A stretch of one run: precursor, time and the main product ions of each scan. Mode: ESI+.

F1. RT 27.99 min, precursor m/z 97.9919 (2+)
strong (>30%): 56.9656
medium (5-30%): 77.7409 77.7535 77.7658 77.7745 77.7804
weak (<5%): 53.3851 54.1852 71.0386 77.7292 77.7594 77.7893 77.7993 91.3348 93.4819 119.3757

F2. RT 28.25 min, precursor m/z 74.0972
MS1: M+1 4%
strong (>30%): 74.0972
weak (<5%): 50.9196 52.8734 54.0135 62.7841 66.5854 68.4868

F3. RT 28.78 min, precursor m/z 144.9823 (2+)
strong (>30%): 62.9299 77.7268 77.7380 77.7487 77.7687 77.7740 77.7821 121.4535 121.4740 121.4959 121.5067 121.5222 121.9665
medium (5-30%): 77.7151 77.7603 121.4318 121.5318 121.5488

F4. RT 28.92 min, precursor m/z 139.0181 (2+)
strong (>30%): 77.7276 77.7406 77.7479 77.7534 77.7607 77.7707 77.7760 77.7860 121.4585 121.4829 121.4970 121.5070 121.5275 121.5469
medium (5-30%): 77.7810 77.7959 121.4722 121.5678

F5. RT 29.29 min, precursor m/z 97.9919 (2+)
strong (>30%): 56.9657
medium (5-30%): 77.7365 77.7497 77.7678 77.7737
weak (<5%): 77.7241 77.7286 77.7580 77.7779 77.7840 87.9707 106.9561

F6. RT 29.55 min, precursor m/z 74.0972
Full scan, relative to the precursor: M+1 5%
strong (>30%): 74.0972
weak (<5%): 50.2845 57.0456 69.3624 69.6095 70.1536

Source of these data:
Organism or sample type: Homo sapiens
Instrument: Thermo Q Exactive HF hybrid Orbitrap
Study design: Pancreatic cancer cells were treated with the glutamine antagonist DON or vehicle to test how broad glutamine antagonism affects metabolism. Lipidomics of treated cells examined changes in membrane lipids.
Material: cultured PDAC cells
Treatment: vehicle (PBS)
Sample: chromatography: HILIC; WatersTM CSH-C18 (2.1 x100 mm, 1.7 μm)
Dataset: Targeting Pancreatic Cancer Metabolic Dependencies through Glutamine Antagonism (Lipidomics-human)
